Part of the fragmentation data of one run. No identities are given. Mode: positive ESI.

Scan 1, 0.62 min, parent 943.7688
566.661	100
652.119	98
226.126	92
817.667	90
261.953	85
754.678	79
780.699	73
749.640	56
901.981	52
921.988	50
942.161	48
664.723	46
636.725	44
738.159	38

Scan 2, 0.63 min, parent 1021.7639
943.998	100
944.982	35
227.977	23
550.878	20
442.839	17
545.826	17
779.705	17
697.447	15
944.490	14
944.172	14
542.664	13
825.665	12
790.008	11
661.632	8

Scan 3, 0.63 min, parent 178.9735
101.001	100
128.036	38

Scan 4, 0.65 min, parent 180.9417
101.002	100
97.968	47
128.108	45
141.962	40
142.026	12

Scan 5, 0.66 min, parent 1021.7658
943.997	100
944.999	26
380.888	24
748.294	22
250.000	19
528.488	18
826.660	18
930.972	17
572.663	17
519.490	16
504.472	16
943.811	13
677.633	12
789.974	12

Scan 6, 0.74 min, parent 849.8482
807.990	100
808.034	56
276.963	42
277.961	34
426.890	34
326.898	30
563.978	30
473.784	29
274.976	27
524.966	26
615.843	26
687.846	26
236.964	26
175.995	25

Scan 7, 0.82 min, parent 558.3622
395.488	100
395.993	55
528.474	51
272.950	50
443.987	43
498.482	41
239.914	39
152.998	37
402.251	35
162.201	30
244.287	30
455.318	29
154.983	28
341.240	27

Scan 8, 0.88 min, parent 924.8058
922.010	100
923.015	21
789.991	11
677.977	10

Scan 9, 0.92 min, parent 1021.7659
943.989	100
945.052	52
537.885	41
507.082	34
563.742	31
530.856	30
445.359	29
537.456	26
945.976	26
528.472	25
595.948	25
944.312	25
502.066	24
858.997	24

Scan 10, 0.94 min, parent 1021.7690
943.988	100
944.986	78
555.474	40
101.003	36
97.988	34
945.994	34
953.594	31
733.829	30
463.731	29
465.799	28
575.245	28
710.071	28
531.677	24
616.672	21

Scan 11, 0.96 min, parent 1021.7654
943.997	100
944.935	51
101.003	46
850.072	41
943.437	39
911.635	38
945.058	38
757.676	35
728.775	34
944.171	33
787.916	29
526.499	28
808.614	28
537.987	27

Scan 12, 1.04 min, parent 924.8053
922.009	100
923.013	26
789.986	10
677.980	7
565.968	6
321.929	4

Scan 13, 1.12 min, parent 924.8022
922.011	100
923.014	40
677.977	10
789.986	10
321.929	5

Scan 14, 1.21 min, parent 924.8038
922.007	100
923.011	26
677.976	10
789.993	9
565.963	7
657.961	4

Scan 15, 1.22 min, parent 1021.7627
943.998	100
683.671	54
528.510	48
333.171	44
809.888	44
945.284	40
822.716	38
944.964	35
945.021	32
385.211	31
944.317	31
687.188	29
664.291	28
740.729	27

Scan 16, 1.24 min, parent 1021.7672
943.980	100
944.974	60
192.947	43
841.829	42
674.776	41
412.906	33
528.515	33
519.485	30
766.136	28
521.897	27
523.849	25
733.699	23
849.625	22
942.019	22

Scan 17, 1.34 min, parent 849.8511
807.999	100
322.066	45
488.826	40
675.972	39
107.968	38
171.997	34
727.600	34
631.834	33
602.565	32
602.741	31
544.228	30
563.965	28
678.893	27
677.069	27

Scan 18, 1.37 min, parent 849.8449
808.006	100
524.807	38
182.962	35
156.135	32
621.764	31
675.977	31
391.932	30
807.942	30
107.968	30
806.652	28
656.982	26
161.032	22
809.017	22
355.958	19

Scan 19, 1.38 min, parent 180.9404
101.002	100
106.068	56
164.963	31

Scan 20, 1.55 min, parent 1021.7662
943.990	100
944.983	91
608.899	45
505.014	44
528.992	42
758.780	38
740.775	34
975.862	34
434.345	33
358.001	31
350.241	30
946.011	25
921.999	25
942.779	25

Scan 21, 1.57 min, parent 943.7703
101.946	100
416.405	86
507.155	82
247.133	80
386.475	66
752.702	64
483.560	56
533.957	56
602.703	48
508.294	34
714.774	30
509.394	28
492.472	18
306.790	10

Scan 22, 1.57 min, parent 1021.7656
943.988	100
944.979	26
694.850	22
246.070	20
943.927	19
789.993	18
656.732	16
528.507	16
129.048	15
676.666	15
1007.038	15
936.971	13
808.837	12
896.576	12

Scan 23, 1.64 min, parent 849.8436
808.003	100
236.968	49
295.087	42
313.978	40
577.966	40
618.351	39
200.927	39
442.815	39
808.989	37
729.793	31
439.796	30
475.533	29
563.970	29
757.893	28

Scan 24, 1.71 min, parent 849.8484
807.986	100
644.737	42
625.184	34
644.874	33
655.951	33
809.008	30
254.969	26
479.865	22
497.933	20
480.205	19
632.986	19
334.386	18
734.263	15
186.044	12

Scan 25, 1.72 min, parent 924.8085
922.008	100
923.012	28
789.989	11
677.975	8
565.962	5

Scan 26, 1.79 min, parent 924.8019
922.010	100
923.009	20
789.987	14
677.975	8
565.962	5
453.944	4

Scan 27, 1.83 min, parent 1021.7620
943.990	100
628.708	51
321.934	42
758.726	39
182.029	37
557.815	37
889.980	37
922.662	34
945.980	33
946.984	26
944.994	19
408.849	17
686.717	15
786.122	13

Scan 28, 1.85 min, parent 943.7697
187.055	100
480.480	84
583.832	82
635.693	71
671.020	71
639.875	67
723.655	61
198.960	59
424.977	59
288.208	55
422.687	55
694.750	55
716.643	55
605.080	47

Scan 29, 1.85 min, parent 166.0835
133.087	100
115.058	80
132.085	47
117.095	43
148.113	43
105.068	41
134.977	30

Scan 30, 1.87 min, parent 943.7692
399.992	100
580.811	95
205.132	84
758.073	79
612.835	77
630.290	72
710.752	63
902.001	56
832.607	53
565.786	51
927.207	28
209.018	12
326.241	12
558.402	12

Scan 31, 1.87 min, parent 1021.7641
943.996	100
899.564	41
511.440	40
519.469	35
842.456	35
945.003	35
668.714	33
652.720	30
534.058	27
528.507	24
628.832	24
519.723	23
897.935	23
924.561	23

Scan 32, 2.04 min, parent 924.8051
922.009	100
923.013	25
789.993	11
677.974	10
565.962	6
453.943	5

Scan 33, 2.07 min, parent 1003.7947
943.986	100
431.025	43
683.106	42
944.168	42
601.384	40
577.870	39
789.977	36
578.578	34
924.894	34
915.957	32
944.107	32
943.946	29
556.781	28
475.867	26

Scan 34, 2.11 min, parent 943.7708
517.153	100
303.213	90
642.595	90
462.764	70
133.982	66
187.058	66
692.888	63
253.182	59
688.866	59
565.748	56
750.551	56
720.830	54
806.806	44
881.992	41

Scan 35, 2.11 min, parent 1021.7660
943.999	100
944.994	77
526.514	46
428.920	43
693.653	41
101.004	38
672.995	34
617.138	29
943.659	28
748.655	25
763.534	25
745.511	23
669.659	23
855.037	23

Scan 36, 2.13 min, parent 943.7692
107.970	100
198.009	89
921.295	89
315.902	87
879.660	80
754.613	78
263.935	76
817.668	76
689.069	67
645.115	61
903.016	61
722.274	57
673.248	54
753.848	41

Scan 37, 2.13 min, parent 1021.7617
943.988	100
568.763	42
944.983	36
945.690	34
839.713	31
713.688	29
563.011	27
942.235	26
946.308	26
739.637	23
494.674	20
945.984	17
950.660	14
452.918	8

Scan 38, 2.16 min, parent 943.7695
489.517	100
872.073	69
481.003	67
507.482	66
630.744	66
549.722	64
589.104	55
536.987	45
583.726	40
619.687	40
688.725	38
674.478	34
376.694	26
704.224	19

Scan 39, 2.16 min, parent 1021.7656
943.997	100
922.008	47
816.160	42
603.758	35
464.830	33
524.848	31
945.014	30
563.747	29
943.916	28
684.771	27
868.134	25
828.694	24
948.244	22
481.737	21

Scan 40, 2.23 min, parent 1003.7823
565.966	100
424.067	96
573.844	74
802.189	74
699.269	68
789.970	66
686.945	64
944.977	62
943.983	36
332.990	23
438.843	11

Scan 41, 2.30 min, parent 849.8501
807.997	100
808.982	67
156.950	58
413.008	51
362.936	40
445.919	39
392.911	38
600.730	36
691.428	35
442.869	34
543.946	28
810.015	27
656.065	26
649.770	25

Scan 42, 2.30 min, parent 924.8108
922.009	100
923.008	24
677.971	12
789.991	11
565.959	6
790.996	4

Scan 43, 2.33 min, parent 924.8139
922.009	100
923.011	34
677.973	10
789.986	9
565.963	5

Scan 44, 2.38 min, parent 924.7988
922.008	100
923.008	32
789.996	15
677.979	9
565.954	6
657.969	4

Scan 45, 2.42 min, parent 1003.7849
943.964	100
944.026	57
709.993	50
945.078	48
711.669	43
673.940	40
945.023	39
856.993	36
447.892	35
760.370	34
945.984	34
686.971	29
846.892	25
486.163	18

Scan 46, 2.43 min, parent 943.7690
498.599	100
339.292	96
794.339	92
669.695	90
133.979	88
902.072	88
658.964	86
241.156	82
465.131	80
496.872	80
786.695	61
837.063	53
922.202	53
600.726	51

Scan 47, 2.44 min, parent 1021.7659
943.992	100
944.971	67
519.491	41
965.903	36
492.865	34
979.602	34
948.533	31
985.916	27
922.027	26
785.775	24
833.210	20
765.043	17
949.528	15
297.131	10

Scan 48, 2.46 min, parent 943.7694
451.467	100
709.548	79
520.721	74
480.986	60
825.364	50
721.114	47
702.008	43
311.061	36
901.989	28
458.101	9

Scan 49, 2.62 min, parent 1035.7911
944.013	100
369.991	48
115.032	45
632.896	42
526.496	38
848.683	32
842.952	31
945.024	30
802.724	29
646.871	23
279.852	5

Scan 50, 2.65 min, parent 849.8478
807.991	100
281.904	31
341.888	29
753.647	28
236.956	22
563.833	20
460.989	16
193.986	15
582.630	15
675.973	13
791.005	13
809.002	13

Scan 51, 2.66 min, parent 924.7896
922.010	100
923.010	26
789.986	20
677.981	12
565.962	10
790.991	4

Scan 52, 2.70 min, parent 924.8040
922.007	100
923.011	28
789.991	12
677.973	7

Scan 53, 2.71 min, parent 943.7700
513.950	100
478.749	85
565.829	80
675.590	78
769.989	75
133.977	72
790.060	72
498.484	70
653.000	67
575.146	65
614.008	65
640.378	65
678.065	65
930.130	63

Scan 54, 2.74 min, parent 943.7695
662.894	100
451.501	96
803.514	79
223.891	71
771.962	71
853.880	69
728.659	67
507.899	52
696.845	52
433.666	50
761.634	50
557.894	46
98.120	10
308.861	10

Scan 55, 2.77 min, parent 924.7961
922.008	100
923.005	32
789.988	11
677.980	8
565.961	5
790.983	4
678.980	4

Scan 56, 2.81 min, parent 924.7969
922.007	100
923.010	29
677.973	10
789.986	8
565.960	6

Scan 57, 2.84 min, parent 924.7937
922.010	100
923.014	25
789.985	12
677.976	10
565.961	4

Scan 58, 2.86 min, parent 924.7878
922.011	100
923.009	29
677.970	11
789.993	10
321.926	7
453.951	7
565.964	5

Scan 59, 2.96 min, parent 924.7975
922.009	100
923.010	25
789.991	15
677.975	11
321.932	6
453.949	5
565.968	5

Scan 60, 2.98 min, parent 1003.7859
944.000	100
232.079	32
670.963	28
753.942	28
515.802	26
446.008	23
115.090	22
536.780	21
638.144	21
617.174	20
710.667	18
622.033	16
811.965	16
944.970	15

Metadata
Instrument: maXis
Extract: methanol
Material: BREVICARINE
Method: Bruker maXis qTOF, C18, positive ESI, data-dependent MS/MS
Run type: standard
Title: Pretwick Phytochemical Library (NIH)
